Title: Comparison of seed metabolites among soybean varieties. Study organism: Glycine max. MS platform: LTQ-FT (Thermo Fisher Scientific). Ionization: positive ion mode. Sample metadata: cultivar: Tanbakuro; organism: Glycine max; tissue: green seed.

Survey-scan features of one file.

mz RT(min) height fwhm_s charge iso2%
266.232 30.78 2.1e3 13 - -
1104.710 30.78 1.7e3 16 - -
1139.743 30.78 1.2e3 55 - -
188.017 30.78 9.4e2 53 - -
198.185 30.78 9.1e2 53 - -
610.246 30.78 8.1e2 34 - -
609.307 30.83 2.6e3 234 - -
1119.693 30.83 2.4e3 53 - -
609.267 30.83 1.9e3 54 - -
304.634 30.83 1.8e3 94 - -
1119.555 30.83 9.7e2 50 - -
1119.777 30.87 1.7e3 36 1 -
714.530 30.87 1.0e3 21 - -
1124.775 30.87 8.4e2 11 - -
685.481 30.92 2.3e3 43 1 -
541.281 30.92 1.8e3 79 - -
405.454 30.92 1.2e3 11 - -
377.045 30.92 7.8e2 24 - -
379.020 30.92 7.0e2 21 - -
1139.559 30.96 9.7e2 16 - -
391.284 31.00 1.8e3 47 - -
739.511 31.00 1.5e3 40 - -
1123.509 31.00 9.3e2 48 - -
810.984 31.00 7.6e2 24 - -
470.357 31.05 1.2e3 73 - -
405.197 31.05 1.2e3 107 - -
405.448 31.05 8.9e2 19 - -
559.353 31.05 8.4e2 73 - -
810.395 31.09 2.1e3 178 - -
376.019 31.09 2.0e3 21 - -
1124.710 31.09 2.0e3 71 - -
1119.600 31.09 1.0e3 19 - -
235.177 31.14 2.5e3 76 - -
378.016 31.14 2.3e3 29 - -
1494.582 31.18 1.6e3 29 - -
609.228 31.18 1.5e3 66 - -
757.558 31.18 1.3e3 47 - -
380.023 31.18 1.2e3 59 - -
1102.648 31.18 9.9e2 32 - -
625.290 31.18 9.4e2 24 - -
974.918 31.23 1.8e3 37 - -
266.232 31.23 1.5e3 24 - -
715.575 31.23 1.1e3 53 - -
1120.730 31.27 4.4e3 232 1 -
469.354 31.27 3.6e3 141 - -
702.507 31.27 1.7e3 59 - -
1119.647 31.27 1.2e3 26 - -
117.589 31.27 9.3e2 26 - -
267.236 31.27 7.6e2 26 - -
540.947 31.32 3.4e3 89 - -
1086.559 31.32 2.3e3 26 - -
1139.614 31.32 1.6e3 78 - -
1134.750 31.32 1.5e3 48 - -
1120.817 31.32 7.0e2 21 - -
391.286 31.36 1.3e3 13 - -
224.186 31.36 1.0e3 42 - -
559.343 31.36 9.4e2 37 - -
610.234 31.36 8.8e2 70 - -
1141.660 31.40 3.1e3 78 1 -
762.530 31.40 1.9e3 10 - -
715.522 31.40 1.3e3 78 - -
717.526 31.40 1.2e3 18 - -
714.605 31.40 1.1e3 53 - -
811.463 31.40 9.0e2 13 - -
376.019 31.44 2.1e3 25 - -
1102.579 31.44 7.9e2 13 - -
913.551 31.49 3.4e3 14 1 -
913.460 31.53 4.3e3 12 - -
266.232 31.53 1.8e3 30 - -
376.054 31.53 1.0e3 195 - -
1125.681 31.56 2.7e3 41 - -
269.066 31.56 2.6e3 13 - -
378.045 31.56 1.8e3 44 - -
1123.737 31.56 1.4e3 25 1 -
715.591 31.56 1.3e3 38 - -
1123.552 31.56 1.2e3 33 1 -
379.030 31.56 1.0e3 83 - -
134.541 31.60 3.5e3 9 - -
646.138 31.60 2.3e3 15 - -
811.372 31.60 1.8e3 16 - -
270.079 31.64 5.1e3 13 - -
134.540 31.64 4.7e3 13 - -
268.572 31.64 4.5e3 9 - -
268.575 31.64 4.1e3 9 - -
503.254 31.64 3.0e3 11 - -
877.331 31.64 2.9e3 15 1 -
134.538 31.64 2.8e3 17 - -
134.537 31.64 2.8e3 13 - -
893.350 31.64 2.8e3 18 - -
877.386 31.64 2.6e3 20 - -
982.626 31.64 2.6e3 13 - -
134.541 31.64 2.2e3 9 - -
1102.750 31.64 1.7e3 88 - -
134.537 31.64 1.7e3 11 - -
377.031 31.64 1.1e3 36 - -
1124.518 31.64 9.2e2 22 - -
877.303 31.67 1.9e3 18 1 -
811.445 31.67 1.4e3 59 - -
609.242 31.71 1.3e3 150 - -
714.502 31.74 2.6e3 55 - -
